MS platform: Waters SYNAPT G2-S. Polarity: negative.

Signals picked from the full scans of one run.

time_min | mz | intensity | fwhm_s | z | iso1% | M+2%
0.60 | 178.887 | 1.9e4 | 14 | 1 | 3 | 45
0.60 | 114.947 | 1.2e3 | 14 | - | - | -
0.60 | 327.183 | 6.7e2 | 23 | - | - | -
0.60 | 182.881 | 6.1e2 | 14 | - | - | -
0.65 | 121.040 | 8.7e2 | 12 | - | - | -
0.75 | 193.094 | 3.7e2 | 12 | - | - | -
0.86 | 116.932 | 3.4e2 | 52 | - | - | -
0.91 | 421.210 | 3.4e3 | 17 | - | - | -
0.91 | 353.193 | 1.3e3 | 14 | 1 | 22 | -
0.91 | 353.133 | 4.1e2 | 26 | - | - | -
0.96 | 441.235 | 5.4e2 | 17 | - | - | -
1.24 | 473.262 | 1.1e3 | 18 | - | - | -
1.24 | 341.199 | 6.3e2 | 41 | - | - | -
1.57 | 327.183 | 5.9e2 | 52 | - | - | -
1.92 | 397.213 | 3.6e2 | 102 | - | - | -
2.20 | 666.012 | 3.0e2 | 67 | - | - | -
2.35 | 724.452 | 3.0e2 | 61 | - | - | -
2.63 | 196.066 | 3.1e2 | 29 | - | - | -
3.27 | 468.196 | 3.2e2 | 222 | - | - | -
3.45 | 381.233 | 4.3e2 | 125 | - | - | -
3.45 | 270.208 | 2.9e2 | 137 | - | - | -
3.55 | 327.182 | 7.3e2 | 73 | - | - | -
3.55 | 788.911 | 4.3e2 | 148 | - | - | -
3.60 | 393.158 | 9.5e2 | 355 | - | - | -
3.60 | 384.149 | 4.1e2 | 177 | - | - | -
3.60 | 377.262 | 3.2e2 | 111 | - | - | -
3.60 | 349.196 | 3.0e2 | 127 | - | - | -
3.60 | 408.175 | 3.0e2 | 495 | - | - | -
3.65 | 473.260 | 5.0e2 | 127 | - | - | -
3.65 | 397.212 | 4.5e2 | 81 | - | - | -
3.65 | 361.154 | 3.5e2 | 84 | - | - | -
3.65 | 431.172 | 3.5e2 | 177 | - | - | -
3.65 | 357.154 | 3.2e2 | 197 | - | - | -
3.65 | 666.014 | 3.0e2 | 101 | - | - | -
3.70 | 255.234 | 1.2e3 | 203 | 1 | 21 | -
3.70 | 505.308 | 5.2e2 | 76 | - | - | -
3.70 | 367.221 | 5.0e2 | 55 | - | - | -
3.70 | 382.167 | 4.7e2 | 122 | - | - | -
3.70 | 941.566 | 3.4e2 | 29 | - | - | -
3.70 | 395.247 | 3.3e2 | 73 | - | - | -
3.70 | 279.232 | 3.1e2 | 119 | - | - | -
3.70 | 351.211 | 3.1e2 | 136 | - | - | -
3.70 | 463.287 | 3.1e2 | 119 | - | - | -
3.75 | 465.282 | 1.2e3 | 154 | - | - | -
3.75 | 297.240 | 6.1e2 | 180 | - | - | -
3.80 | 502.291 | 1.0e3 | 93 | - | - | -
3.80 | 353.154 | 3.2e2 | 151 | - | - | -
3.85 | 333.128 | 3.0e2 | 119 | - | - | -
3.93 | 299.255 | 6.8e2 | 113 | 1 | 23 | -
3.93 | 369.290 | 3.0e2 | 133 | - | - | -
4.03 | 515.302 | 4.0e2 | 107 | - | - | -
4.03 | 267.157 | 3.2e2 | 87 | - | - | -
4.03 | 499.338 | 3.1e2 | 102 | - | - | -
4.03 | 491.332 | 3.0e2 | 209 | - | - | -
4.08 | 283.262 | 2.5e3 | 128 | - | - | -
4.08 | 837.412 | 2.0e3 | 381 | 1 | 54 | 24
4.08 | 356.153 | 1.1e3 | 203 | - | - | -
4.08 | 381.161 | 6.3e2 | 299 | - | - | -
4.08 | 491.318 | 4.5e2 | 119 | - | - | -
4.08 | 381.181 | 4.0e2 | 154 | - | - | -
4.08 | 397.319 | 3.0e2 | 70 | - | - | -
4.13 | 385.181 | 5.5e2 | 148 | - | - | -
4.13 | 962.563 | 3.7e2 | 308 | - | - | -
4.13 | 195.072 | 3.4e2 | 183 | - | - | -
4.18 | 235.103 | 1.0e3 | 191 | - | - | -
4.23 | 249.153 | 3.1e2 | 104 | - | - | -
4.28 | 216.050 | 4.5e2 | 93 | - | - | -
4.28 | 477.303 | 3.7e2 | 73 | - | - | -
4.33 | 249.117 | 3.1e2 | 104 | - | - | -
4.41 | 724.449 | 3.8e2 | 186 | - | - | -
4.51 | 284.265 | 6.0e2 | 125 | - | - | -
4.51 | 310.171 | 3.0e2 | 87 | - | - | -
4.51 | 505.329 | 3.0e2 | 55 | - | - | -
4.56 | 221.158 | 3.7e2 | 142 | - | - | -
4.56 | 1065.550 | 3.3e2 | 200 | - | - | -
4.61 | 805.349 | 3.1e2 | 21 | 1 | 77 | -
4.77 | 187.948 | 4.3e2 | 593 | - | - | -
4.82 | 394.158 | 2.9e2 | 52 | - | - | -
4.89 | 554.228 | 3.4e2 | 78 | - | - | -
4.89 | 100.937 | 3.2e2 | 163 | - | - | -
4.89 | 291.157 | 3.2e2 | 151 | - | - | -
4.95 | 313.160 | 4.4e2 | 166 | - | - | -
4.95 | 737.423 | 4.3e2 | 131 | - | - | -
5.00 | 1063.548 | 9.5e2 | 215 | - | - | -
5.00 | 258.053 | 3.7e2 | 145 | - | - | -
5.00 | 397.208 | 3.1e2 | 38 | - | - | -
5.05 | 412.176 | 4.9e2 | 157 | - | - | -
5.20 | 236.107 | 5.8e2 | 184 | - | - | -
5.20 | 791.426 | 4.2e2 | 244 | - | - | -
5.25 | 940.562 | 6.6e2 | 276 | 1 | 80 | -
5.30 | 315.247 | 3.0e2 | 127 | - | - | -
5.38 | 118.934 | 7.0e2 | 116 | - | - | -
5.68 | 379.256 | 3.6e2 | 177 | - | - | -
5.78 | 385.176 | 3.2e2 | 32 | - | - | -
5.91 | 341.132 | 3.1e2 | 79 | - | - | -
5.96 | 412.175 | 3.4e2 | 122 | - | - | -
6.16 | 379.255 | 3.3e2 | 55 | - | - | -
6.39 | 737.424 | 3.4e2 | 43 | - | - | -
6.44 | 259.035 | 3.1e2 | 44 | - | - | -
6.54 | 942.559 | 3.0e2 | 52 | - | - | -
6.59 | 791.429 | 5.0e2 | 46 | - | - | -
6.59 | 788.905 | 4.2e2 | 23 | - | - | -
6.65 | 515.301 | 3.1e2 | 148 | - | - | -
6.70 | 736.425 | 8.5e2 | 372 | - | - | -
6.70 | 383.340 | 3.9e2 | 61 | - | - | -
6.70 | 180.996 | 3.4e2 | 29 | - | - | -
6.93 | 838.415 | 1.1e3 | 222 | - | - | -
6.98 | 740.440 | 8.0e2 | 127 | - | - | -
7.03 | 966.584 | 4.8e2 | 61 | - | - | -
7.08 | 257.044 | 3.3e2 | 169 | - | - | -
7.13 | 221.159 | 3.5e2 | 110 | - | - | -
7.13 | 473.265 | 3.2e2 | 23 | - | - | -
7.23 | 716.425 | 3.2e2 | 90 | - | - | -
7.31 | 341.195 | 7.5e2 | 32 | - | - | -
7.31 | 487.283 | 3.5e2 | 73 | - | - | -
7.41 | 1063.556 | 7.7e2 | 145 | - | - | -
7.41 | 491.336 | 3.4e2 | 55 | - | - | -
7.61 | 341.190 | 7.7e2 | 32 | - | - | -
7.61 | 639.408 | 4.2e2 | 90 | - | - | -
7.61 | 381.235 | 3.8e2 | 247 | - | - | -
7.71 | 791.431 | 4.7e2 | 121 | - | - | -
7.71 | 226.805 | 3.6e2 | 55 | - | - | -
7.79 | 243.971 | 5.1e2 | 408 | - | - | -
7.84 | 381.183 | 3.8e2 | 58 | - | - | -
7.89 | 941.565 | 4.5e2 | 104 | - | - | -
7.89 | 382.167 | 3.8e2 | 274 | - | - | -
7.89 | 792.435 | 3.0e2 | 98 | - | - | -
7.94 | 805.353 | 3.8e2 | 38 | - | - | -
8.04 | 966.581 | 5.4e2 | 87 | 1 | 59 | 27
8.09 | 333.130 | 3.0e2 | 296 | - | - | -
8.19 | 805.348 | 4.5e2 | 156 | - | - | -
8.19 | 226.805 | 3.5e2 | 212 | - | - | -
8.27 | 262.076 | 3.0e2 | 416 | - | - | -
8.37 | 737.431 | 3.9e2 | 151 | - | - | -
8.47 | 341.198 | 6.6e2 | 29 | - | - | -
8.47 | 950.593 | 4.0e2 | 215 | - | - | -
8.52 | 367.221 | 3.8e2 | 232 | - | - | -
8.75 | 962.568 | 3.7e2 | 140 | - | - | -
8.86 | 353.133 | 3.2e2 | 356 | - | - | -
8.86 | 431.172 | 3.1e2 | 277 | - | - | -
8.91 | 653.457 | 3.4e2 | 58 | - | - | -
9.01 | 259.038 | 3.3e2 | 116 | - | - | -
9.29 | 310.172 | 4.5e2 | 34 | - | - | -
9.29 | 152.045 | 3.0e2 | 131 | - | - | -
9.29 | 311.184 | 3.0e2 | 38 | - | - | -
9.29 | 313.168 | 3.0e2 | 38 | - | - | -
9.39 | 343.206 | 3.0e2 | 133 | - | - | -
9.59 | 412.178 | 3.2e2 | 183 | - | - | -
9.59 | 788.922 | 3.0e2 | 20 | - | - | -
9.77 | 194.054 | 3.0e2 | 318 | - | - | -
9.82 | 581.493 | 4.7e2 | 90 | 1 | 47 | -
9.92 | 839.418 | 4.2e2 | 64 | - | - | -
9.92 | 967.580 | 3.7e2 | 264 | - | - | -
9.92 | 382.167 | 3.3e2 | 119 | - | - | -
10.20 | 175.968 | 4.0e2 | 124 | - | - | -
10.40 | 962.567 | 3.6e2 | 215 | 1 | 72 | -
10.45 | 255.065 | 3.1e2 | 235 | - | - | -
10.50 | 249.810 | 3.5e2 | 253 | - | - | -
10.50 | 313.167 | 3.2e2 | 29 | - | - | -
10.68 | 379.146 | 5.6e2 | 58 | - | - | -
10.68 | 805.354 | 3.9e2 | 63 | - | - | -
10.68 | 737.430 | 3.6e2 | 312 | - | - | -
10.89 | 805.347 | 4.6e2 | 299 | - | - | -
10.89 | 967.582 | 4.1e2 | 187 | - | - | -
10.94 | 152.988 | 3.6e2 | 90 | - | - | -
11.04 | 640.585 | 5.5e2 | 69 | 1 | 55 | -
11.04 | 231.935 | 3.2e2 | 294 | - | - | -
11.27 | 714.429 | 5.6e2 | 26 | - | - | -
11.27 | 343.206 | 3.2e2 | 154 | - | - | -
11.37 | 131.023 | 4.9e2 | 87 | - | - | -
11.47 | 175.968 | 3.5e2 | 125 | - | - | -
11.65 | 740.440 | 8.1e2 | 324 | - | - | -
11.65 | 487.281 | 3.5e2 | 174 | - | - | -
11.75 | 341.198 | 6.7e2 | 23 | - | - | -
12.13 | 966.579 | 6.4e2 | 238 | - | - | -
12.23 | 226.805 | 3.2e2 | 139 | - | - | -
12.28 | 275.090 | 3.5e2 | 308 | - | - | -
12.61 | 966.588 | 4.2e2 | 52 | - | - | -
12.66 | 126.916 | 3.4e2 | 521 | - | - | -
12.87 | 379.087 | 3.4e2 | 84 | - | - | -
12.92 | 341.194 | 8.1e2 | 32 | - | - | -
12.92 | 788.920 | 3.2e2 | 26 | - | - | -
12.97 | 305.078 | 3.6e2 | 334 | - | - | -
12.97 | 257.044 | 3.0e2 | 41 | - | - | -
13.10 | 736.428 | 6.5e2 | 267 | - | - | -
13.15 | 962.566 | 3.1e2 | 32 | - | - | -
13.35 | 408.177 | 3.6e2 | 128 | - | - | -
13.40 | 310.145 | 3.2e2 | 44 | - | - | -
13.45 | 321.207 | 1.5e3 | 168 | 1 | 18 | -
13.45 | 341.191 | 1.3e3 | 84 | - | - | -
13.45 | 327.178 | 1.0e3 | 507 | - | - | -
13.45 | 335.218 | 7.6e2 | 93 | 1 | 33 | -
13.45 | 307.191 | 6.8e2 | 370 | - | - | -
13.45 | 367.221 | 5.6e2 | 55 | - | - | -
13.45 | 353.134 | 4.3e2 | 411 | - | - | -
13.45 | 377.263 | 4.2e2 | 183 | - | - | -
13.45 | 395.249 | 3.7e2 | 44 | - | - | -
13.45 | 363.212 | 3.6e2 | 192 | - | - | -
13.45 | 369.167 | 3.1e2 | 133 | - | - | -
13.45 | 391.240 | 3.1e2 | 72 | - | - | -
